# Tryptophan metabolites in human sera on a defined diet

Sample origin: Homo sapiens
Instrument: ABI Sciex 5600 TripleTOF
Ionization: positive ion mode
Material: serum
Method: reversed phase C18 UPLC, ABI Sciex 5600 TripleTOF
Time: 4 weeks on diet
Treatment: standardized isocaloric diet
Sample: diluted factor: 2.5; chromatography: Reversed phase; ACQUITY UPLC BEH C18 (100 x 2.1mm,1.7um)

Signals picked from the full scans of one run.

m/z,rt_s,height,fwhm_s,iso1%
208.967,591,4.2e2,16,-
118.097,591,4.1e2,76,-
213.134,591,3.9e2,16,-
143.973,591,3.8e2,80,-
207.124,591,3.6e2,18,-
125.998,591,3.2e2,14,-
392.337,591,3.1e2,18,-
271.298,591,2.9e2,18,-
209.140,591,2.7e2,9,-
245.914,591,2.5e2,18,-
367.313,591,2.5e2,16,-
172.011,591,2.5e2,14,-
234.119,591,2.4e2,25,-
172.996,591,2.3e2,48,-
198.170,591,2.3e2,32,-
234.009,591,2.2e2,44,-
115.952,591,2.2e2,16,-
251.197,591,2.2e2,11,-
277.174,591,2.2e2,46,-
230.171,591,2.0e2,23,-
167.935,591,1.9e2,51,-
132.015,591,1.9e2,14,-
99.053,591,1.8e2,21,-
171.095,591,1.4e2,21,-
127.051,591,1.4e2,51,-
239.263,591,1.4e2,28,-
133.114,591,1.4e2,21,-
200.097,591,1.4e2,51,-
175.996,591,1.3e2,62,-
271.187,591,1.2e2,9,-
104.080,591,1.2e2,28,-
100.084,591,1.2e2,55,-
243.913,591,1.1e2,60,-
187.977,591,6.6e1,9,-
118.949,591,6.4e1,18,-
139.125,593,4.1e2,23,-
372.151,593,1.1e2,16,-
164.161,593,8.8e1,32,-
373.231,596,6.0e2,21,-
352.354,596,5.2e2,85,-
239.193,596,3.4e2,12,-
389.299,596,3.1e2,16,-
369.235,596,2.8e2,16,-
311.222,596,2.5e2,9,-
141.106,596,2.3e2,18,-
231.203,596,1.8e2,18,-
109.076,596,1.8e2,16,-
258.916,596,1.5e2,51,-
303.179,596,1.3e2,23,-
163.092,596,1.3e2,41,-
277.251,596,1.3e2,14,-
127.086,596,1.3e2,18,-
144.118,596,1.2e2,11,-
105.079,596,1.1e2,12,-
381.324,596,1.1e2,18,-
100.942,596,1.0e2,28,-
102.963,596,9.2e1,48,-
197.175,598,1.1e3,7,-
179.162,598,6.3e2,9,-
161.149,598,4.6e2,16,-
95.093,598,3.6e2,9,-
269.205,598,3.6e2,14,-
84.003,598,2.8e2,48,-
110.070,598,1.1e2,85,-
97.073,598,9.5e1,25,-
83.945,598,7.0e1,48,-
315.173,600,1.1e3,11,-
153.107,600,7.0e2,11,-
135.093,600,6.7e2,14,-
145.944,600,6.1e2,78,-
157.139,600,5.4e2,9,-
97.109,600,3.9e2,7,-
171.120,600,3.7e2,23,-
107.095,600,2.9e2,9,-
336.170,600,2.4e2,53,-
94.973,600,2.3e2,69,-
179.126,600,2.1e2,34,-
351.220,600,1.8e2,30,-
309.205,600,1.7e2,28,-
167.091,600,1.6e2,18,-
93.078,600,1.4e2,39,-
186.006,600,1.4e2,41,-
171.015,600,1.3e2,57,-
170.112,600,1.3e2,32,-
108.971,600,1.1e2,32,-
332.254,600,1.1e2,16,-
101.950,600,1.0e2,57,-
132.975,600,8.9e1,28,-
239.153,603,7.5e2,14,-
153.143,603,5.7e2,11,-
413.231,603,4.5e2,21,-
69.999,603,3.3e2,74,-
55.012,603,3.1e2,57,-
170.135,603,3.0e2,25,-
135.129,603,3.0e2,16,-
211.156,603,1.7e2,28,-
85.001,603,1.0e2,80,-
74.065,603,7.4e1,74,-
329.228,607,8.3e2,34,-
122.108,607,7.5e2,76,-
99.977,607,2.6e2,80,-
310.201,607,2.5e2,23,-
195.142,607,1.5e2,34,-
125.975,607,1.4e2,39,-
99.958,607,1.4e2,32,-
414.321,607,8.9e1,14,-
59.053,607,7.6e1,28,-
329.235,610,5.7e2,18,-
97.970,610,4.6e2,28,-
157.982,610,2.7e2,28,-
307.190,610,2.6e2,30,-
267.189,610,2.2e2,32,-
187.078,610,2.1e2,37,-
181.140,610,2.0e2,23,-
274.125,610,1.9e2,23,-
140.001,610,1.4e2,39,-
310.275,610,1.4e2,23,-
145.064,610,1.4e2,18,-
84.952,610,1.3e2,41,-
126.068,610,1.3e2,25,-
116.985,610,1.2e2,78,-
188.076,610,1.2e2,28,-
178.142,610,8.4e1,21,-
107.960,610,6.6e1,23,-
81.944,610,6.2e1,21,-
251.194,612,1.4e2,18,-
98.992,612,6.7e1,23,-
155.122,614,9.8e2,12,-
299.178,614,4.8e2,12,-
188.149,614,4.3e2,9,-
193.144,614,2.9e2,9,-
156.125,614,2.6e2,21,-
210.135,614,2.5e2,11,-
477.364,614,2.3e2,16,-
270.202,614,2.1e2,23,-
262.888,614,1.7e2,34,-
197.138,614,1.6e2,44,-
137.109,614,1.5e2,32,-
303.920,614,1.4e2,85,-
218.954,614,1.2e2,9,-
110.019,614,1.1e2,16,-
85.947,614,1.1e2,80,-
124.051,614,9.9e1,18,-
167.088,614,9.0e1,14,-
105.963,614,8.8e1,12,-
144.079,614,6.8e1,46,-
151.091,619,3.2e2,14,-
253.209,619,1.6e2,16,-
327.217,621,7.5e2,9,-
243.084,621,1.0e2,23,-
295.187,623,9.6e2,14,-
124.976,623,9.5e2,80,-
248.190,623,9.1e2,7,-
330.305,623,8.7e2,9,-
115.974,623,8.2e2,46,-
129.066,623,5.9e2,11,-
313.135,623,5.7e2,9,-
273.200,623,4.4e2,16,-
141.973,623,3.6e2,74,-
155.020,623,3.2e2,11,-
130.062,623,3.1e2,80,-
223.158,623,3.1e2,23,-
150.144,623,3.1e2,23,-
309.242,623,2.6e2,18,-
207.160,623,2.6e2,23,-
181.107,623,2.5e2,14,-
191.127,623,2.5e2,14,-
117.969,623,2.5e2,28,-
140.107,623,2.5e2,18,-
251.156,623,2.3e2,62,-
97.974,623,2.3e2,37,-
111.054,623,2.1e2,11,-
342.322,623,1.9e2,30,-
97.962,623,1.8e2,78,-
141.106,623,1.8e2,18,-
175.997,623,1.6e2,16,-
182.981,623,1.6e2,80,-
185.113,623,1.5e2,28,-
91.513,623,1.3e2,30,-
113.044,623,1.2e2,37,-
167.160,623,1.2e2,11,-
208.154,623,1.1e2,25,-
181.143,623,1.0e2,23,-
213.170,626,1.1e3,16,-
353.323,626,9.5e2,14,-
95.093,626,7.5e2,11,-
215.151,626,7.4e2,16,-
373.266,626,5.5e2,18,-
259.268,626,4.9e2,16,-
252.166,626,3.6e2,14,-
137.145,626,3.2e2,14,-
81.076,626,2.4e2,11,-
151.163,626,2.3e2,9,-
133.114,626,2.1e2,18,-
91.062,626,2.1e2,21,-
121.112,626,1.9e2,21,-
135.130,626,1.5e2,21,-
105.078,626,1.5e2,14,-
387.285,626,1.4e2,14,-
97.072,626,1.3e2,18,-
